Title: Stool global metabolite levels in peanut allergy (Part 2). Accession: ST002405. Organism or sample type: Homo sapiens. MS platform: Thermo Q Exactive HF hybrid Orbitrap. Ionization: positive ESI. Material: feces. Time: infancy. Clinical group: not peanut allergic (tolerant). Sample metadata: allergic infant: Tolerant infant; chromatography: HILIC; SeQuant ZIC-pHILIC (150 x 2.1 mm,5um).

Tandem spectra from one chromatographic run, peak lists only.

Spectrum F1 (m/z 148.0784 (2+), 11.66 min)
84.045,100
130.050,32
102.055,31
56.050,7
88.040,3
85.029,2

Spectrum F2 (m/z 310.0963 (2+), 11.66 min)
310.095,100
88.022,5
160.061,4
146.027,4
102.038,4
74.007,3
292.104,2
118.033,2
68.050,2
88.040,2
300.319,2
274.035,2
264.053,1
100.040,1
220.065,1
76.022,1
84.045,1
69.034,1
56.050,1
274.092,1
148.042,1
82.029,1
292.046,1
295.072,1
226.015,1
61.011,1
120.012,1
152.871,1

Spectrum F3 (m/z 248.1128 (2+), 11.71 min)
248.113,100
184.097,27
202.107,21
138.091,12
55.055,9
101.060,9
166.086,8
148.060,8
84.045,7
212.092,5
110.097,5
130.050,4
100.076,4
59.050,3
85.029,2
102.056,2
83.050,1
82.066,1
70.066,1
68.050,1
56.050,1
168.066,1
95.086,1

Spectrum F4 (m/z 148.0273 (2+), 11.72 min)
84.045,100
130.050,34
102.055,30
56.050,8

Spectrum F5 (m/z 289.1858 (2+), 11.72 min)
84.081,100
289.187,98
129.102,53
200.139,8
101.108,7
157.080,6
156.077,5
56.050,5
147.113,4
183.113,4
218.149,3
155.117,3
272.159,3

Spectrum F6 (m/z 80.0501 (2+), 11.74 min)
80.050,100
53.039,2

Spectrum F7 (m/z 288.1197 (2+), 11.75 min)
156.077,100
110.072,47
288.119,39
270.064,26
83.061,11
93.045,7
252.054,6
138.022,4
95.061,3
56.050,3
126.022,3

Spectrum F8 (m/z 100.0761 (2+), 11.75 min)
56.050,100
100.076,94
72.082,14
82.066,6
57.034,6
55.055,3
83.086,2

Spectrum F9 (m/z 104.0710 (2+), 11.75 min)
87.045,100
86.061,29
69.034,28
104.071,8
58.066,3

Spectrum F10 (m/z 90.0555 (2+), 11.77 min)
90.056,100
72.045,69
61.029,12
73.029,4
72.082,3
82.107,3
107.877,3
78.605,3
78.539,3
64.415,3
78.553,3
77.944,3
58.935,3
86.360,3
82.136,3
78.660,2
109.388,2
78.650,2
78.530,2
94.041,2
78.624,2
82.113,2
85.886,2
75.388,2
85.931,2
70.388,2

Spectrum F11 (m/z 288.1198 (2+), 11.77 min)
156.077,100
110.072,50
288.119,38
270.064,26
83.061,11
252.053,8
93.045,7
138.022,4
95.061,3
56.050,3
126.022,2
97.029,2

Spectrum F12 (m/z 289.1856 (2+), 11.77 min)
289.187,100
84.081,97
129.102,46
200.139,9
101.108,7
56.050,6
156.076,5
272.160,5
157.081,4
155.118,4
183.113,4
218.150,3
147.113,3
110.072,2

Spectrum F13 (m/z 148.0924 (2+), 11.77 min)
84.045,100
130.050,31
102.055,29
56.050,9

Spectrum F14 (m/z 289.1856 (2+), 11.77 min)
84.081,100
289.187,84
129.102,44
200.139,7
156.077,5
157.081,5
101.108,5
56.050,5
183.113,4
272.160,4
218.150,3
155.118,3
110.072,2
300.321,2
111.075,2

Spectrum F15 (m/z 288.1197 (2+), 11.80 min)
156.077,100
110.072,45
288.119,37
270.064,26
83.061,9
252.054,7
93.045,6
138.022,4
95.061,3
56.050,3
126.022,2
97.029,2

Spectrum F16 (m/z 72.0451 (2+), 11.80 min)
55.055,100
72.045,39
77.950,30
74.927,29
78.366,27
75.078,25
66.210,25
78.396,25
86.373,23
68.940,23
69.085,23
58.940,23
78.357,22
78.246,22
89.508,22
66.389,21
86.123,20
69.061,20
68.995,20
78.274,19
66.231,19
69.066,19
66.214,19
57.058,18

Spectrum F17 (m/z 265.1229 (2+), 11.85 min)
265.122,100
132.077,32
133.081,20
90.056,11
91.059,5
73.029,2
74.032,1

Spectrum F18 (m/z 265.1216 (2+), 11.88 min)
265.122,100
132.077,32
133.081,23
90.056,13
91.059,5
73.029,2
74.032,1

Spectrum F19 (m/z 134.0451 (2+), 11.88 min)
74.024,100
88.040,73
116.034,12
134.045,10
98.061,5
70.030,5
152.686,2
69.034,2

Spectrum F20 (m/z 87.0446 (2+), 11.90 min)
87.045,100
70.038,7
78.306,3
78.301,3
81.824,2
75.004,2
71.917,2
81.818,2
78.338,2
75.009,2
78.311,2
70.695,2
81.763,2
71.898,2
78.442,1
54.126,1
89.617,1
81.947,1
78.364,1
78.386,1
78.392,1
81.829,1
89.716,1
90.925,1
77.942,1
71.975,1
68.188,1
78.280,1

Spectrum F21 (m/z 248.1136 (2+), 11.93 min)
248.113,100
184.097,26
202.107,20
138.091,14
84.045,10
101.060,10
55.055,9
148.061,8
166.086,8
110.097,6
212.092,4
100.076,4
130.050,4
82.066,2
83.050,2
59.050,2
85.029,2
102.055,1
138.571,1
94.066,1
70.066,1
217.386,1
77.635,1
84.082,1
93.197,1
84.918,1
77.408,1
77.574,1

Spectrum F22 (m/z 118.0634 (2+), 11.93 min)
101.060,100
55.055,61
56.050,42
100.076,34
83.050,19
59.050,16
72.082,4
82.066,3

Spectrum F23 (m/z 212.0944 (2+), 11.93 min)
212.095,100
58.066,6
72.082,4
123.011,3
88.076,2
90.092,2
168.069,1
59.050,1

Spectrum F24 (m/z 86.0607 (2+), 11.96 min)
69.034,100
86.061,57
68.050,6

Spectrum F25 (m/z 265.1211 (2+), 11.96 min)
265.122,100
132.077,33
133.081,23
90.056,12
91.059,6
91.053,1
77.832,1
77.919,1
93.394,1
81.420,1
73.029,1
121.788,1
85.057,1
138.568,1
77.907,1
107.880,1
74.588,1
97.965,1
81.355,1
89.162,1
77.837,1
70.699,1
74.627,1
85.099,1
81.362,1
85.156,1

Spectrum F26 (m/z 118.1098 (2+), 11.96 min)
101.060,100
55.055,56
56.050,40
100.076,31
83.050,18
59.050,14
82.066,4
72.081,4

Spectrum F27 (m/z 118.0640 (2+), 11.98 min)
101.060,100
55.055,53
56.050,41
100.076,35
83.050,19
59.050,13
82.066,4
72.082,3

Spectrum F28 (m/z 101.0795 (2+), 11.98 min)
55.055,100
59.050,31
83.050,18
57.054,3
56.050,2
53.039,2

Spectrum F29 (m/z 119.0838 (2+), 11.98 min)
102.064,100
56.058,42
101.080,34
57.054,24
84.053,17
55.055,16
56.050,16
60.053,9
101.060,8
59.050,6
83.069,4
73.085,2

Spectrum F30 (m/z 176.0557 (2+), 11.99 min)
130.098,100
71.050,82
70.066,29
60.056,23
112.040,21
158.045,18
134.081,18
159.077,14
117.055,12
101.024,12
134.045,11
76.040,11
84.045,8
88.040,7
140.034,7
130.050,6
99.045,5
73.029,4
74.024,4
55.019,3

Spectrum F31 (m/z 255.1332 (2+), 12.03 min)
84.081,100
255.134,83
130.087,60
126.055,45
108.045,16
56.050,6
67.055,5

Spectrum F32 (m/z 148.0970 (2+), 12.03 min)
84.045,100
130.050,32
102.056,31
85.066,10
148.097,9
56.050,7
88.040,4

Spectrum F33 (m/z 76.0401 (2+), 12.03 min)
76.040,100
58.066,16
84.955,8
77.722,8
84.941,7
88.941,6
77.944,6
84.949,6
68.499,6
71.380,6
58.936,6
81.107,6
77.729,6
77.658,5
77.716,5
93.239,5
86.364,5
81.218,5
74.459,5
72.975,5
77.783,5
54.127,5
88.949,5
93.248,5
77.809,4
56.980,4
51.941,4
64.478,4

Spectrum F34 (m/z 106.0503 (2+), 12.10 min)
60.045,100
88.040,14
106.050,6
70.030,2

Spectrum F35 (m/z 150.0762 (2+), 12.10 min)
104.071,100
150.076,77
68.050,59
86.061,57
87.045,34
69.034,34
114.056,25
132.065,24
84.045,14
61.029,10
74.024,8
56.050,6
132.055,4
133.032,3
107.878,2
131.617,2
78.474,2
94.220,2
138.566,2

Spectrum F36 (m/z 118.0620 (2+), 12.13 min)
101.060,100
55.055,57
56.050,41
100.076,33
83.050,17
59.050,13
72.081,5
82.066,3
76.040,2
72.057,2
118.062,2

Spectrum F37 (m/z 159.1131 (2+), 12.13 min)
70.066,100
113.071,65
142.086,35
60.045,19
100.076,19
114.055,15
118.087,11
101.060,10
130.086,9
115.087,7
83.050,6
88.077,4
116.071,4
71.050,3
55.055,3
56.050,3
86.061,3
68.050,2

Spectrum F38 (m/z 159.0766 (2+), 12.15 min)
70.066,100
113.071,65
159.077,31
142.086,25
114.055,14
100.076,12
60.045,11
115.087,8
130.086,6
118.087,5
101.060,5
83.050,4
86.061,3
116.071,3
88.076,3

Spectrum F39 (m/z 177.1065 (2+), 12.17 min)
160.080,100
71.069,44
70.066,29
114.075,23
177.107,11
116.091,8
159.077,5
113.071,5
117.074,5
115.059,4
115.087,2

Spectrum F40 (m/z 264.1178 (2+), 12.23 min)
264.119,100
132.077,65
90.056,17
73.029,2

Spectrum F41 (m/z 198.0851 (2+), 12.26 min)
198.085,100
138.053,27
181.058,26
153.063,24
155.079,11
180.074,1
137.068,1
89.533,1
180.030,1
164.033,1
107.879,1
86.363,1
96.225,1
121.786,1
74.968,1
78.209,1
81.836,1
81.954,1
103.468,1
159.067,1
85.509,1
218.867,1
85.679,1
85.557,1
78.307,1
66.633,1

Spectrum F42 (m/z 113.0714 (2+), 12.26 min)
70.066,100
113.071,27
86.061,7

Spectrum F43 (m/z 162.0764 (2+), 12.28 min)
96.045,100
144.066,88
162.076,86
97.029,39
127.039,15
85.029,15
115.039,14
72.045,13
145.050,11
84.045,10
69.034,10
60.045,5
98.061,5
86.366,4
102.637,4
116.071,4
84.792,3
126.055,3
84.931,3
99.893,3
134.161,3
74.418,3
77.834,3
77.664,3
63.966,3
88.932,3
81.102,3
138.570,3

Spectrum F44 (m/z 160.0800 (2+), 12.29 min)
71.069,100
114.075,80
70.066,67
160.080,47
115.059,17
113.071,16
116.090,10
117.074,4
143.090,4
87.064,4
100.076,2
86.060,2

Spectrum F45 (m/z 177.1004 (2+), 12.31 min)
160.080,100
71.069,41
70.066,29
114.075,22
116.091,8
113.071,6
159.076,6
117.075,5
115.059,4
115.087,3

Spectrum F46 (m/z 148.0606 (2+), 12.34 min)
84.045,100
102.055,31
130.050,30
148.061,15
56.050,10
88.040,9
130.087,7
85.066,5
82.066,5
112.076,4
94.066,4

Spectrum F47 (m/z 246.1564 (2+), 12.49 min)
246.156,100
70.066,39
175.119,12
229.130,9
60.056,6
114.066,4
187.108,4
158.093,3
116.071,2
186.124,2
112.087,2
100.076,1
147.076,1
115.087,1
85.621,1
84.081,1
157.108,1

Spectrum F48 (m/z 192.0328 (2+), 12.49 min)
146.027,100
58.996,22
88.040,19
100.022,19
192.033,17
105.001,8
86.991,6
175.006,6
78.433,2
78.465,2
81.957,2
78.408,2
75.108,2
96.218,2
107.870,2

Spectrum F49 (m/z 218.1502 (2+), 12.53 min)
84.081,100
218.150,64
129.102,43
147.113,32
201.123,18
130.086,12
200.139,8
101.108,5
56.050,4
86.097,4
183.113,3
67.055,2

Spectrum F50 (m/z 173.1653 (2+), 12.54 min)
173.165,100
86.097,68
156.138,44
72.082,7
103.123,7
142.123,3
100.112,3
84.744,3
107.869,3
77.538,3
84.775,3
69.071,2
81.021,2
81.049,2
54.122,2
70.690,2
112.022,2
88.805,2
81.076,2
159.056,2
97.626,2
179.060,2
131.581,2
77.790,2
88.763,2
77.542,2
77.934,2
102.984,2

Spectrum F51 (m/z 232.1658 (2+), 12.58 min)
214.155,100
84.045,35
232.166,28
86.097,26
113.108,20
102.056,9
197.129,9
69.071,4
56.050,4
103.124,2
